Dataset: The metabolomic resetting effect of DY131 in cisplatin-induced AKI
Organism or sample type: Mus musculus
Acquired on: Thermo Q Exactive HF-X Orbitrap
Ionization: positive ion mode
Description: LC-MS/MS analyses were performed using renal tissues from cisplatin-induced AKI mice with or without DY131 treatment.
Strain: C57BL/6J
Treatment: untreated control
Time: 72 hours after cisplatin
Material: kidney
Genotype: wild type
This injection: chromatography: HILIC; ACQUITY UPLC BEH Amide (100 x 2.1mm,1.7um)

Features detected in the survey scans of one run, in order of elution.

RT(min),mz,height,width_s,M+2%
3.53,183.0,3.1e5,5,-
3.53,508.4,2.3e5,5,-
3.53,180.1,9.0e4,6,-
3.53,225.0,7.2e4,5,-
3.53,248.1,7.0e4,10,-
3.53,783.6,6.9e4,6,-
3.55,608.5,2.0e5,5,-
3.55,312.1,1.1e5,5,-
3.55,154.1,7.7e4,11,-
3.55,225.2,3.8e4,4,-
3.56,226.2,2.9e5,6,-
3.56,300.1,2.4e5,4,-
3.56,344.3,2.4e5,5,-
3.56,267.1,1.3e5,7,-
3.56,96.0,8.0e4,9,-
3.58,609.5,2.6e5,3,-
3.58,504.3,2.2e5,4,-
3.58,606.4,1.1e5,4,-
3.58,253.1,5.5e4,7,-
3.59,580.4,3.0e5,4,-
3.61,315.1,3.0e5,17,-
3.61,885.5,1.8e5,5,-
3.61,120.1,1.8e5,5,-
3.61,195.1,1.2e5,5,-
3.61,236.1,5.6e4,9,-
3.62,719.6,2.2e5,4,-
3.62,856.5,1.1e5,5,-
3.62,91.0,5.6e4,6,-
3.65,880.6,1.1e5,5,-
3.65,231.2,7.5e4,8,-
3.65,286.2,5.0e4,5,-
3.67,603.5,3.9e5,11,-
3.67,834.5,3.4e5,8,-
3.67,462.3,3.2e5,5,-
3.67,270.2,1.5e5,5,-
3.67,204.1,1.3e5,5,-
3.70,1019.7,3.1e5,5,-
3.70,316.2,2.1e5,5,-
3.70,337.3,1.5e5,4,-
3.70,234.2,5.1e4,16,-
3.71,575.5,3.5e5,7,-
3.71,132.1,2.1e5,6,-
3.71,313.3,1.2e5,9,-
3.73,790.6,3.7e5,6,-
3.73,479.3,1.8e5,5,-
3.73,333.1,1.5e5,18,-
3.73,245.1,1.2e5,5,-
3.73,201.0,5.3e4,6,-
3.73,74.2,4.3e4,14,-
3.74,762.5,2.8e5,4,-
3.74,760.5,2.6e5,5,-
3.74,604.5,1.8e5,12,-
3.74,199.2,6.1e4,12,-
3.74,236.1,5.2e4,5,-
3.76,341.3,3.7e5,5,-
3.76,577.5,2.1e5,6,-
3.76,216.1,1.3e5,4,-
3.77,339.3,2.0e5,3,-
3.77,211.1,5.6e4,9,-
3.79,256.3,6.4e4,8,-
3.80,254.1,1.5e5,6,-
3.80,139.1,6.3e4,7,-
3.80,195.0,4.5e4,8,-
3.80,240.2,3.1e4,6,-
3.82,313.3,2.9e5,3,-
3.82,412.3,2.1e5,4,-
3.82,194.1,5.9e4,8,-
3.82,237.2,4.7e4,6,-
3.82,154.0,3.6e4,6,-
3.82,299.1,3.3e4,6,-
3.83,113.0,1.4e5,10,-
3.83,177.1,9.7e4,9,-
3.83,163.1,6.7e4,9,-
3.83,193.1,5.6e4,7,-
3.85,140.0,1.2e5,11,-
3.85,108.1,1.0e5,8,-
3.85,758.6,8.3e4,8,-
3.85,272.1,6.3e4,6,-
3.85,96.0,6.2e4,12,-
3.85,267.1,5.8e4,6,-
3.85,173.1,4.6e4,7,-
3.85,255.1,3.6e4,8,-
3.85,180.1,3.6e4,6,-
3.85,266.2,3.4e4,6,-
3.85,200.0,3.1e4,6,-
3.85,109.1,3.0e4,6,-
3.86,120.1,3.3e5,6,-
3.86,388.3,1.8e5,4,-
3.86,440.3,1.8e5,4,-
3.86,164.0,1.3e5,4,-
3.86,386.3,1.2e5,5,-
3.86,310.2,1.2e5,6,-
3.86,97.1,9.6e4,17,-
3.86,225.0,5.5e4,6,-
3.86,134.0,5.0e4,5,-
3.86,81.0,4.3e4,7,-
3.86,217.1,4.0e4,4,-
3.86,162.1,3.7e4,6,-
3.86,227.2,3.5e4,7,-
3.86,281.1,3.0e4,6,-
3.86,143.1,2.7e4,6,-
3.88,288.2,3.3e5,4,-
3.88,298.2,1.4e5,3,-
3.88,248.2,8.6e4,5,-
3.88,152.1,4.8e4,7,-
3.89,175.1,2.6e5,4,-
3.89,384.3,1.1e5,4,-
3.89,140.1,7.3e4,9,-
3.89,106.1,3.0e4,7,-
3.94,116.1,3.6e5,5,-
3.94,170.1,2.3e5,6,-
3.94,332.2,9.8e4,7,-
3.94,80.0,7.8e4,7,-
3.95,556.1,2.7e5,6,-
3.95,214.1,2.6e5,33,-
3.95,94.0,1.7e5,5,-
3.95,422.1,1.5e5,6,-
3.95,379.1,1.5e5,7,-
3.95,209.2,9.6e4,8,-
3.97,408.1,2.0e5,4,-
3.97,377.1,1.5e5,4,-
3.98,268.1,2.8e5,5,-
3.98,783.6,1.1e5,5,-
4.00,171.1,1.7e5,66,-
4.00,808.6,1.2e5,6,-
4.00,184.1,7.7e4,5,-
4.01,575.1,1.4e5,10,-
4.01,309.0,9.4e4,8,-
4.01,211.0,9.2e4,4,-
4.01,195.1,5.1e4,26,-
4.03,332.1,2.8e5,13,-
4.03,226.2,2.1e5,37,-
4.03,308.0,1.6e5,13,-
4.03,252.1,1.1e5,5,-
4.03,213.1,5.5e4,7,-
4.03,162.1,5.2e4,17,-
4.03,256.3,5.1e4,47,-
4.03,236.1,4.3e4,23,-
4.05,102.1,2.8e5,61,-
4.05,160.1,2.6e5,10,-
4.05,83.1,2.1e5,58,-
4.05,108.1,9.7e4,32,-
4.06,169.1,2.5e5,63,-
4.06,177.1,7.8e4,11,-
4.06,107.0,5.9e4,28,-
4.06,164.1,3.0e4,18,-
4.06,197.1,2.1e4,5,-
4.08,142.1,2.5e5,24,-
4.08,140.1,8.5e4,21,-
4.08,225.2,5.3e4,9,-
4.08,314.1,4.7e4,6,-
4.08,218.1,3.2e4,12,-
4.08,105.1,2.2e4,10,-
4.09,101.1,1.8e5,27,-
4.09,81.0,4.4e4,7,-
4.09,228.1,3.7e4,23,-
4.09,135.6,3.5e4,5,-
4.09,219.1,1.6e4,6,-
4.12,261.1,1.8e5,7,-
4.12,237.2,6.3e4,20,-
4.12,272.1,4.6e4,11,-
4.14,200.1,2.2e5,7,-
4.14,198.1,9.2e4,6,-
4.15,806.6,3.6e5,7,-
4.15,758.6,1.4e5,7,-
4.15,808.6,8.9e4,6,-
4.15,172.1,6.3e4,4,-
4.15,133.1,4.2e4,13,-
4.15,627.5,2.6e4,12,-
4.17,252.2,6.2e4,11,-
4.17,286.1,5.3e4,4,-
4.17,255.1,3.8e4,5,-
4.18,221.1,1.0e5,7,-
4.18,237.1,6.5e4,7,-
4.18,202.1,6.3e4,5,-
4.18,135.0,5.8e4,7,-
4.18,235.1,3.3e4,7,-
4.18,927.5,3.1e4,4,-
4.18,359.1,2.4e4,19,-
4.20,131.1,1.9e5,5,-
4.20,220.1,1.1e5,5,-
4.20,215.1,7.1e4,5,-
4.20,442.1,5.9e4,4,-
4.20,180.1,5.8e4,20,-
4.20,287.1,5.5e4,14,-
4.20,925.5,4.6e4,5,-
4.20,300.1,2.7e4,31,-
4.22,242.1,4.2e4,9,-
4.22,168.1,2.7e4,16,-
4.22,536.2,2.2e4,14,-
4.23,176.1,7.1e4,16,-
4.23,257.1,5.4e4,5,-
4.23,273.1,4.8e4,4,-
4.25,271.1,2.5e5,13,-
4.25,280.0,9.1e4,3,-
4.25,259.2,6.2e4,7,-
4.25,285.1,4.7e4,11,-
4.25,252.2,4.0e4,7,-
4.25,209.2,3.3e4,7,-
4.25,81.0,3.0e4,23,-
4.25,217.0,2.6e4,16,-
4.26,159.0,3.0e5,21,-
4.26,193.1,6.8e4,24,-
4.26,254.1,1.9e4,7,-
4.28,250.0,8.7e4,3,-
4.28,185.1,7.5e4,18,-
4.28,143.1,7.3e4,21,-
4.28,281.1,5.0e4,30,-
4.28,283.1,2.9e4,12,-
4.28,179.1,2.8e4,12,-
4.28,326.1,2.0e4,10,-
4.29,145.1,5.1e4,24,-
4.29,419.3,2.6e4,37,-
4.31,175.0,1.6e5,19,-
4.31,167.0,8.4e4,26,-
4.31,230.1,3.8e4,7,-
4.31,82.1,3.7e4,12,-
4.32,836.6,1.3e4,11,-
4.34,570.3,2.1e5,5,-
4.34,234.0,7.8e4,6,-
4.34,191.2,2.0e4,9,-
4.36,487.2,1.7e5,4,-
4.36,282.0,7.6e4,5,-
4.36,479.3,7.3e4,5,-
4.36,197.1,4.1e4,17,-
4.36,309.2,3.2e4,9,-
4.37,279.2,5.8e4,13,-
4.37,237.2,4.5e4,4,-
4.37,211.1,3.6e4,17,-
4.37,183.1,2.4e4,10,-
4.37,204.1,2.4e4,16,-
4.39,385.3,3.0e5,5,-
4.39,374.3,1.7e5,4,-
4.39,174.1,1.3e5,6,-
4.39,303.1,1.1e5,8,-
4.39,645.3,1.0e5,5,-
4.39,161.0,8.8e4,20,-
4.39,662.3,3.8e4,4,-
4.39,106.1,2.5e4,27,-
4.39,335.2,2.4e4,9,-
4.40,126.1,2.9e5,6,-
4.40,621.3,2.3e5,4,18
4.40,258.1,1.7e5,5,-
4.40,184.1,1.3e5,23,-
4.40,603.3,9.7e4,5,-
4.40,154.0,7.4e4,14,-
4.40,638.3,6.8e4,5,-
4.40,188.1,6.2e4,6,-
4.40,313.1,5.5e4,19,-
4.40,643.3,5.0e4,5,-
4.40,215.1,4.3e4,14,-
4.40,332.1,3.1e4,10,-
4.40,667.3,1.6e4,4,-
4.42,86.1,2.5e5,5,-
4.42,117.1,8.6e4,11,-
4.42,109.1,5.7e4,8,-
4.42,522.3,5.2e4,5,-
4.42,248.1,4.5e4,19,-
4.43,196.0,3.3e5,37,-
4.43,223.1,3.3e5,26,-
4.43,163.1,2.0e5,16,-
4.43,110.1,1.2e5,17,-
4.43,151.1,1.1e5,7,-
4.43,97.1,1.1e5,48,-
4.43,98.1,8.1e4,48,-
4.43,270.1,4.6e4,6,-
4.43,162.1,4.1e4,5,-
4.43,210.1,3.8e4,24,-
4.43,209.2,3.7e4,11,-
4.43,813.5,1.6e4,8,-
4.45,88.1,3.5e5,5,-
4.45,85.1,2.7e5,25,-
4.45,234.0,1.2e5,7,-
4.45,263.1,1.2e5,4,-
4.45,256.1,1.1e5,13,-
4.45,229.2,8.6e4,17,-
4.45,278.1,7.0e4,8,-
4.45,176.1,4.0e4,7,-
4.45,308.1,1.7e4,13,-
4.47,341.3,1.1e5,7,-
4.47,337.3,9.5e4,5,-
4.47,496.3,7.5e4,5,-
4.47,80.0,5.4e4,31,-
4.47,372.2,3.8e4,4,-
4.47,121.1,3.2e4,7,-
4.47,207.2,2.2e4,6,-
4.48,252.2,9.9e4,3,-
4.48,162.0,8.0e4,7,-
4.48,240.0,7.4e4,4,-
4.48,524.3,4.3e4,4,-
4.48,262.0,3.9e4,6,-
4.48,198.1,3.9e4,23,-
4.48,236.1,3.9e4,9,-
4.50,202.1,2.7e5,22,-
4.50,190.1,1.9e5,4,-
4.50,173.1,5.9e4,6,-
4.50,255.2,5.9e4,10,-
4.50,238.1,3.4e4,9,-
4.50,431.1,3.1e4,7,-
4.51,234.1,7.8e4,6,-
4.51,541.3,7.4e4,5,-
4.51,280.1,6.1e4,9,-
4.51,326.1,5.6e4,3,-
4.53,498.3,1.5e5,5,-
4.54,601.3,3.5e5,4,-
4.54,603.3,5.7e4,4,-
4.54,209.1,3.0e4,8,-
4.56,341.3,3.8e5,5,-
4.56,129.1,2.7e5,21,-
4.56,237.1,8.1e4,9,-
4.56,245.1,5.4e4,9,-
4.56,249.1,5.3e4,5,-
4.56,95.1,5.2e4,47,-
4.56,484.3,5.2e4,4,-
4.56,318.1,1.6e4,7,-
4.58,260.1,2.3e4,17,-
4.59,302.2,1.4e5,6,-
4.59,185.0,6.8e4,17,-
4.59,204.1,6.6e4,10,-
4.59,236.1,3.0e4,8,-
4.59,274.2,2.9e4,13,-
4.59,331.1,1.9e4,14,-
4.59,265.1,1.6e4,10,-
4.61,244.1,3.5e5,5,-
4.61,238.1,8.8e4,6,-
4.61,215.1,7.5e4,9,-
4.61,339.0,3.8e4,13,-
4.61,160.1,3.3e4,5,-
4.62,555.3,1.0e5,4,-
4.62,313.3,8.1e4,7,-
4.62,201.0,3.6e4,17,-
4.62,239.1,2.7e4,6,-
4.64,156.1,2.4e5,46,-
4.64,231.1,2.2e5,7,-
4.64,191.1,1.5e5,4,-
4.64,288.0,9.1e4,9,-
4.64,109.1,2.8e4,11,-
4.65,224.1,1.6e5,10,-
4.65,108.1,5.9e4,14,-
4.65,183.1,4.4e4,16,-
4.65,158.0,2.3e4,9,-
4.67,256.1,2.8e5,5,-
4.67,96.0,1.7e5,28,-
4.67,318.2,6.9e4,4,-
4.67,203.1,4.5e4,8,-
4.67,328.2,4.1e4,8,-
4.67,77.0,3.3e4,4,-
4.67,623.3,3.1e4,5,-
4.69,199.0,1.2e5,13,-
4.69,168.1,5.6e4,8,-
4.69,164.1,3.9e4,21,-
4.69,645.3,3.4e4,4,-
4.69,241.2,2.1e4,7,-
4.70,283.1,3.5e4,8,-
4.72,199.1,2.2e5,5,-
4.72,289.1,5.3e4,4,-
4.72,359.1,4.6e4,5,-
4.72,197.1,2.9e4,11,-
4.73,144.1,3.4e5,6,-
4.73,182.0,1.7e5,21,-
4.73,107.0,1.7e5,6,-
4.73,131.0,1.5e5,5,-
4.73,251.1,1.2e5,7,-
4.73,149.1,1.2e5,5,-
4.73,172.1,1.2e5,10,-
4.73,226.2,1.2e5,9,-
4.73,91.1,9.8e4,8,-
4.73,192.1,7.6e4,5,-
4.73,253.2,6.3e4,6,-
4.73,264.1,6.1e4,12,-
4.73,225.1,5.4e4,7,-
4.73,294.1,3.6e4,4,-
4.73,254.1,3.3e4,10,-
4.75,288.2,1.4e5,6,-
4.75,320.2,8.1e4,8,-
4.75,200.1,7.3e4,5,-
4.76,589.2,2.8e5,4,-
4.76,213.1,2.4e5,8,-
4.76,163.1,1.8e5,8,-
4.76,155.0,1.7e5,4,-
4.76,252.2,9.2e4,8,-
4.76,195.0,6.0e4,18,-
4.76,227.1,5.4e4,8,-
4.76,216.2,5.1e4,6,-
4.76,259.1,4.8e4,5,-
4.76,209.2,4.6e4,12,-
4.78,236.1,4.6e4,9,-
4.84,88.1,1.6e5,9,-
4.84,77.7,9.3e4,6,-
4.92,98.1,1.3e5,3,-
4.93,199.0,2.1e5,17,-
4.95,306.1,2.7e5,4,-
4.96,226.1,6.1e4,6,-
4.98,173.1,2.2e5,8,-
4.98,271.1,1.5e5,6,-
4.99,189.1,1.9e5,3,-
4.99,293.1,5.0e4,6,-
5.01,185.0,1.3e5,19,-
5.02,183.1,3.5e5,5,-
5.02,223.1,1.3e5,18,-
